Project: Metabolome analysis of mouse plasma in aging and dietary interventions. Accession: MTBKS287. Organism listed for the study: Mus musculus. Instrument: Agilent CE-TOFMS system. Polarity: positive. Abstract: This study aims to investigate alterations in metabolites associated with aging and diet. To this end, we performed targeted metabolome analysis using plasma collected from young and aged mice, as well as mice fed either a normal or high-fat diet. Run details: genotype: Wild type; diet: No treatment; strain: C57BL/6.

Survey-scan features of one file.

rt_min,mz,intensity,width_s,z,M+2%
35.26,97.211,2.7e3,9,-,-
35.27,101.009,2.5e3,15,-,-
35.28,68.072,2.3e3,5,-,-
35.29,55.037,1.0e4,9,-,-
35.29,107.072,3.1e3,9,-,-
35.30,65.897,1.1e4,6,-,-
35.30,182.032,3.2e3,7,-,-
35.31,129.033,9.6e3,30,-,-
35.31,66.493,5.3e3,6,-,-
35.31,487.357,2.8e3,4,-,-
35.31,385.290,2.5e3,14,-,-
35.31,51.106,2.4e3,93,-,-
35.34,311.254,4.4e3,3,-,-
35.34,67.200,3.0e3,6,-,-
35.34,297.238,2.9e3,7,1,-
35.34,87.080,2.6e3,33,-,-
35.35,165.008,2.6e3,17,-,-
35.35,182.038,2.5e3,4,-,-
35.35,97.216,2.4e3,6,-,-
35.36,65.855,1.1e4,7,-,-
35.37,116.996,5.2e3,15,-,-
35.39,66.205,9.6e3,9,-,-
35.39,203.072,3.0e3,8,-,-
35.40,125.044,2.6e3,10,-,-
35.41,66.277,7.2e3,5,-,-
35.43,182.032,2.8e3,7,-,-
35.45,162.991,3.5e3,5,-,-
35.46,66.446,5.5e3,11,-,-
35.46,487.358,2.7e3,11,-,-
35.47,107.069,3.7e3,11,-,-
35.48,177.011,1.1e4,7,-,-
35.48,195.038,1.0e4,3,-,-
35.48,67.342,2.4e3,8,-,-
35.49,169.045,3.8e3,9,-,-
35.50,189.058,4.0e3,4,-,-
35.51,269.058,1.1e4,9,1,7
35.51,112.027,9.5e3,12,-,-
35.51,251.110,2.9e3,5,-,-
35.53,253.077,1.1e4,9,1,-
35.53,66.615,4.3e3,7,-,-
35.54,179.079,4.8e3,9,-,-
35.56,644.012,8.7e3,19,1,-
35.56,385.297,2.5e3,7,-,-
35.57,65.827,1.1e4,5,-,-
35.57,171.090,4.2e3,16,-,-
35.57,197.229,2.5e3,81,-,-
35.58,68.076,2.6e3,15,-,-
35.60,311.254,8.1e3,56,-,-
35.60,104.041,4.6e3,30,-,-
35.60,487.366,3.0e3,9,-,-
35.60,205.079,2.6e3,5,-,-
35.60,133.035,2.2e3,4,-,-
35.61,212.063,4.7e3,20,-,-
35.63,150.564,1.2e4,25,1,-
35.63,310.237,4.4e3,45,-,-
35.65,213.064,4.8e3,13,-,-
35.65,166.042,2.9e3,19,-,-
35.66,487.358,3.0e3,31,-,-
35.68,197.224,2.3e3,13,-,-
35.69,66.459,5.0e3,3,-,-
35.70,107.072,4.1e3,12,-,-
35.71,151.094,5.6e3,279,-,-
35.71,297.245,4.1e3,18,-,-
35.71,158.160,3.4e3,19,-,-
35.71,217.099,2.6e3,3,-,-
35.73,241.106,2.9e3,6,-,-
35.73,166.548,2.3e3,21,-,-
35.74,413.323,3.9e3,33,-,-
35.75,187.101,5.7e3,7,-,-
35.75,195.063,5.1e3,13,-,-
35.76,240.098,1.2e4,34,2,-
35.76,239.081,3.5e3,9,-,-
35.77,248.086,8.0e3,34,-,-
35.77,238.083,7.1e3,29,-,-
35.78,173.078,2.4e3,18,-,-
35.78,149.047,2.4e3,4,-,-
35.79,284.101,5.6e3,22,-,-
35.79,66.747,3.3e3,5,-,-
35.79,202.563,3.2e3,15,-,-
35.79,205.073,2.9e3,11,-,-
35.80,112.065,2.7e3,6,-,-
35.80,75.223,2.4e3,6,-,-
35.81,292.093,5.4e3,4,2,-
35.81,93.717,4.3e3,9,-,-
35.81,93.778,3.8e3,6,-,-
35.81,123.067,2.7e3,19,-,-
35.81,215.072,2.5e3,24,-,-
35.81,211.567,2.4e3,31,-,-
35.83,292.099,5.0e3,6,-,-
35.83,288.078,5.0e3,17,-,-
35.83,193.090,4.3e3,23,-,-
35.83,185.385,3.1e3,23,-,-
35.83,134.080,2.4e3,13,-,-
35.84,328.106,3.0e3,21,-,-
35.84,328.072,2.3e3,11,-,-
35.85,103.039,6.4e3,20,-,-
35.85,107.072,4.8e3,26,-,-
35.85,371.112,4.3e3,17,-,-
35.85,66.615,3.7e3,4,-,-
35.85,217.091,3.0e3,8,-,-
35.85,168.098,2.6e3,20,-,-
35.85,112.068,2.5e3,17,-,-
35.85,149.077,2.3e3,19,-,-
35.86,275.098,3.9e3,19,-,-
35.86,238.582,2.6e3,29,-,-
35.87,195.069,4.9e3,8,-,-
35.87,298.082,3.8e3,31,-,-
35.87,205.070,2.7e3,18,-,-
35.87,58.038,2.4e3,25,-,-
35.87,184.122,2.3e3,19,-,-
35.88,93.392,1.1e4,7,-,-
35.88,283.091,7.8e3,20,2,-
35.88,246.073,7.8e3,29,2,-
35.88,219.036,4.0e3,19,-,-
35.88,344.596,3.7e3,17,-,-
35.88,66.644,3.5e3,7,-,-
35.88,160.052,2.6e3,27,-,-
35.88,191.121,2.6e3,13,-,-
35.89,93.349,1.1e4,9,-,-
35.89,117.043,6.3e3,31,-,-
35.89,373.122,4.6e3,16,2,-
35.89,352.589,4.4e3,17,-,-
35.89,336.105,4.3e3,24,-,-
35.89,289.094,3.9e3,19,-,-
35.89,202.568,3.6e3,25,-,-
35.89,93.834,3.5e3,5,-,-
35.89,256.113,2.4e3,10,-,-
35.89,345.090,2.4e3,15,-,-
35.89,369.102,2.3e3,16,-,-
35.90,282.090,1.1e4,24,2,-
35.90,163.132,6.3e3,13,-,-
35.90,126.076,5.6e3,21,-,-
35.90,388.110,2.7e3,15,-,-
35.90,213.066,2.5e3,5,-,-
35.91,290.079,6.5e3,23,-,-
35.91,209.560,5.9e3,20,-,-
35.91,201.569,5.8e3,21,-,-
35.91,210.069,4.2e3,10,-,-
35.91,256.106,2.4e3,6,-,-
35.93,380.611,6.3e3,19,2,-
35.93,405.100,5.7e3,19,1,-
35.93,133.053,2.3e3,9,-,-
35.93,128.042,2.2e3,13,-,-
35.94,317.085,5.8e3,31,-,-
35.94,487.366,2.9e3,5,-,-
35.94,135.065,2.4e3,6,-,-
35.96,398.112,7.7e3,15,1,-
35.96,372.622,5.8e3,20,-,-
35.96,163.126,4.7e3,5,-,-
35.96,66.785,3.1e3,3,-,-
35.96,245.577,2.4e3,20,-,-
35.97,146.056,6.0e3,23,-,-
35.97,387.112,3.1e3,10,-,-
35.97,379.619,3.0e3,17,-,-
35.97,289.587,2.8e3,17,-,-
35.97,290.585,2.8e3,20,-,-
35.97,391.119,2.7e3,12,-,-
35.97,64.976,2.4e3,5,-,-
35.98,218.048,1.1e4,20,-,-
35.98,97.031,7.3e3,18,-,-
35.98,425.110,3.4e3,19,-,-
35.98,385.283,3.4e3,9,-,-
35.98,66.907,2.9e3,4,-,-
35.99,228.198,2.5e3,22,-,-
36.00,295.103,1.1e4,29,-,-
36.00,204.582,2.6e3,11,-,-
36.01,387.610,4.1e3,17,-,-
36.01,169.041,3.2e3,9,-,-
36.01,256.113,2.4e3,4,-,-
36.04,337.091,5.6e3,31,-,-
36.08,66.738,3.8e3,7,-,-
36.09,68.016,3.2e3,3,-,-
36.09,197.224,2.3e3,16,-,-
36.10,297.245,5.1e3,17,-,-
36.10,413.323,4.3e3,29,-,-
36.13,197.086,5.1e3,5,-,-
36.13,207.084,4.7e3,3,-,-
36.13,289.262,2.3e3,8,-,-
36.13,338.267,2.3e3,47,-,-
36.13,183.211,2.2e3,18,-,-
36.14,64.853,2.2e3,3,-,-
36.15,66.399,5.7e3,4,-,-
36.15,66.578,4.6e3,9,-,-
36.15,117.048,2.5e3,4,-,-
36.16,355.287,6.8e3,7,-,-
36.17,429.319,2.2e3,20,-,-
36.18,151.061,4.1e3,5,-,-
36.19,66.823,3.7e3,9,-,-
36.19,487.358,3.0e3,34,-,-
36.20,269.058,6.4e3,10,-,-
36.20,267.234,2.5e3,24,-,-
36.20,64.960,2.3e3,7,-,-
36.21,64.018,2.8e3,11,-,-
36.21,421.354,2.2e3,28,-,-
36.23,195.043,6.4e3,8,-,-
36.23,68.997,6.0e3,11,-,-
36.23,66.955,3.3e3,5,-,-
36.24,105.055,9.8e3,13,-,-
36.24,111.069,3.3e3,4,-,-
36.24,221.070,2.3e3,7,-,-
36.25,67.399,2.3e3,5,-,-
36.27,66.028,8.6e3,9,-,-
36.27,67.162,3.4e3,6,-,-
36.28,55.037,1.0e4,21,-,-
36.28,207.049,2.5e3,7,-,-
36.28,391.336,2.4e3,13,-,-
36.29,163.026,3.0e3,7,-,-
36.30,66.813,3.7e3,5,-,-
36.30,413.330,3.0e3,3,-,-
36.30,391.336,2.4e3,13,-,-
36.31,107.068,3.7e3,11,-,-
36.31,183.211,2.9e3,43,-,-
36.34,66.230,8.2e3,5,-,-
36.35,65.972,9.0e3,11,-,-
36.35,69.000,4.9e3,17,-,-
36.35,67.285,2.6e3,7,-,-
36.35,67.342,2.5e3,6,-,-
36.36,67.021,3.1e3,5,-,-
36.37,161.038,8.4e3,25,-,-
36.37,153.007,6.3e3,33,-,-
36.37,179.049,4.0e3,8,-,-
36.37,135.028,3.8e3,38,-,-
36.37,137.032,2.7e3,7,-,-
36.37,375.226,2.7e3,16,-,-
36.37,68.076,2.7e3,5,-,-
36.38,165.063,7.6e3,39,1,-
36.38,195.031,7.4e3,21,-,-
36.38,162.991,4.3e3,22,-,-
36.38,219.061,3.6e3,11,-,-
36.38,152.047,3.3e3,33,-,-
36.38,84.962,3.1e3,16,-,-
36.38,101.013,2.8e3,8,-,-
36.38,189.057,2.8e3,7,-,-
36.39,354.289,1.1e4,20,-,-
36.39,103.074,8.8e3,18,-,-
36.40,355.287,6.0e3,43,-,-
36.44,163.020,3.6e3,21,-,-
36.45,66.775,3.7e3,7,-,-
36.46,107.072,3.6e3,20,-,-
36.47,97.172,7.3e3,75,-,-
36.47,97.211,4.6e3,3,-,-
36.47,66.658,4.3e3,4,-,-
36.47,125.082,3.2e3,9,-,-
36.47,51.106,2.3e3,35,-,-
36.49,137.032,2.2e3,13,-,-
36.50,67.332,2.6e3,6,-,-
36.50,361.255,2.4e3,8,-,-
36.50,67.521,2.2e3,5,-,-
36.51,65.939,9.3e3,6,-,-
36.51,65.996,8.9e3,11,-,-
36.53,161.046,4.5e3,21,-,-
36.53,68.019,3.7e3,14,-,-
36.54,65.864,1.0e4,5,-,-
36.56,116.996,4.2e3,7,-,-
36.57,55.037,1.0e4,19,-,-
36.57,125.044,2.2e3,35,-,-
36.58,203.073,2.4e3,9,-,-
36.58,101.017,2.3e3,5,-,-
36.61,68.071,2.7e3,6,-,-
36.63,65.986,9.0e3,4,-,-
36.65,66.230,7.9e3,5,-,-
36.66,134.997,6.3e3,31,-,-
36.66,66.549,4.8e3,6,-,-
36.66,134.039,3.2e3,35,-,-
36.66,67.294,2.5e3,7,-,-
36.67,66.427,5.7e3,5,-,-
36.67,179.036,2.9e3,15,-,-
36.68,66.983,3.0e3,5,-,-
36.70,51.106,2.4e3,8,-,-
36.71,66.019,8.5e3,7,-,-
36.71,116.986,4.0e3,17,-,-
36.71,203.078,2.3e3,17,-,-
36.73,129.033,8.4e3,32,-,-
36.73,219.054,4.0e3,33,-,-
36.73,67.011,3.0e3,8,-,-
36.73,297.245,2.4e3,29,-,-
36.75,66.653,4.3e3,7,-,-
36.75,67.214,3.0e3,8,-,-
36.76,66.024,8.4e3,3,-,-
36.76,67.380,2.4e3,4,-,-
36.77,175.136,2.7e3,7,-,-
36.78,67.276,2.7e3,3,-,-
36.78,385.290,2.4e3,10,-,-
36.79,68.998,5.4e3,50,-,-
36.79,421.354,2.3e3,35,-,-
36.80,83.149,2.5e3,13,-,-
36.83,163.007,2.9e3,8,-,-
36.83,84.073,2.3e3,5,-,-
36.84,311.254,4.8e3,14,-,-
36.85,93.024,6.5e3,88,-,-
36.85,487.358,2.4e3,4,-,-
36.87,66.455,5.4e3,3,-,-
36.88,64.980,2.5e3,3,-,-
36.91,66.277,7.2e3,5,-,-
36.91,177.022,2.5e3,21,-,-
36.93,66.182,1.2e4,13,-,-
36.93,211.041,2.7e3,9,-,-
36.94,403.242,5.6e3,5,-,-
36.94,66.662,4.3e3,8,-,-
36.95,207.031,6.1e3,9,-,-
36.96,66.418,5.7e3,10,-,-
36.96,135.012,4.5e3,12,-,-
36.97,191.039,8.7e3,20,-,-
36.97,207.026,6.4e3,11,-,-
36.97,66.837,3.4e3,5,-,-
36.97,211.035,2.7e3,4,-,-
36.98,311.070,2.5e3,7,-,-
36.99,311.254,5.0e3,36,-,-
36.99,413.330,2.6e3,9,-,-
36.99,87.081,2.6e3,61,-,-
37.00,225.040,5.0e3,13,-,-
37.00,63.045,4.7e3,19,-,-
37.00,187.037,4.6e3,22,-,-
37.00,67.025,3.1e3,6,-,-
37.01,205.031,1.1e4,16,-,-
37.01,203.054,5.9e3,10,-,-
37.01,108.066,4.4e3,17,-,-
37.01,223.041,4.4e3,13,-,-
37.01,109.051,3.5e3,19,-,-
37.01,177.058,3.0e3,16,-,-
37.01,267.234,2.3e3,32,-,-
37.03,293.077,1.0e4,10,-,-
37.03,265.026,7.4e3,15,-,-
37.03,235.069,5.9e3,16,1,-
37.03,174.993,5.5e3,26,-,-
37.03,249.088,4.1e3,21,-,-
37.03,249.050,3.9e3,16,-,-
37.03,131.032,3.1e3,19,-,-
37.03,156.037,2.9e3,17,-,-
37.03,294.075,2.3e3,13,-,-
37.04,237.046,4.7e3,14,-,-
37.04,487.358,2.7e3,15,-,-
37.04,311.063,2.7e3,4,-,-
37.04,128.997,2.3e3,17,-,-
37.04,123.066,2.3e3,17,-,-
37.05,192.051,3.3e3,17,-,-
37.05,183.211,2.3e3,17,-,-
37.06,77.062,2.5e3,26,-,-
37.07,66.690,4.3e3,5,-,-
37.07,51.106,2.2e3,20,-,-
37.09,251.047,4.5e3,5,-,-
37.10,75.052,4.3e3,5,-,-
37.10,151.089,3.9e3,7,-,-
37.10,297.238,2.9e3,5,-,-
37.11,75.047,4.6e3,9,-,-
37.11,66.983,3.1e3,13,-,-
37.13,211.041,2.6e3,9,-,-
37.14,66.728,3.9e3,9,-,-
37.15,207.025,5.9e3,9,-,-
37.15,66.455,5.5e3,3,-,-
37.15,83.149,2.6e3,17,-,-
37.17,68.022,3.9e3,8,-,-
37.19,66.230,8.1e3,5,-,-
37.19,66.286,7.0e3,8,-,-
37.19,66.338,6.4e3,5,-,-
37.20,97.202,2.3e3,4,-,-
37.21,66.860,3.6e3,3,-,-
37.23,129.029,8.5e3,5,-,-
37.23,75.051,4.2e3,8,-,-
37.23,116.986,3.8e3,8,-,-
37.23,67.162,3.2e3,5,-,-
37.23,117.010,2.3e3,6,-,-
37.24,107.072,3.8e3,44,-,-
37.25,67.228,2.9e3,6,-,-
37.26,67.002,3.0e3,5,-,-
37.27,116.996,4.8e3,5,-,-
37.27,84.962,2.7e3,12,-,-
37.27,101.009,2.4e3,14,-,-
37.28,65.883,1.1e4,5,-,-
37.28,67.025,3.0e3,7,-,-
37.28,195.034,2.3e3,7,-,-
37.29,297.245,2.7e3,13,-,-
37.30,129.033,8.7e3,7,-,-
37.30,66.879,3.4e3,7,-,-
37.30,251.079,2.4e3,9,-,-
37.31,179.029,3.2e3,9,-,-
37.33,65.818,1.1e4,5,-,-
37.33,66.432,5.6e3,7,-,-
37.33,66.860,3.6e3,4,-,-
37.34,66.216,9.2e3,6,-,-
37.34,203.078,2.5e3,9,-,-
37.34,182.038,2.4e3,13,-,-
37.35,66.903,3.3e3,7,-,-
37.35,487.357,3.0e3,13,-,-
37.35,385.290,2.4e3,27,-,-
37.36,413.323,3.7e3,63,-,-
37.36,165.008,2.4e3,4,-,-
37.37,68.023,3.8e3,8,-,-
37.37,135.027,3.2e3,29,-,-
37.39,64.980,2.7e3,7,-,-
37.41,75.075,5.8e3,6,-,-
37.41,116.996,4.3e3,6,-,-
37.41,67.011,3.0e3,5,-,-
37.43,161.058,3.9e3,20,-,-
37.43,413.330,2.9e3,10,1,-
37.45,182.033,2.3e3,9,-,-
37.45,64.946,2.3e3,7,-,-
37.46,55.037,1.1e4,7,-,-
37.47,129.033,9.7e3,24,-,-
37.48,75.079,5.9e3,5,-,-
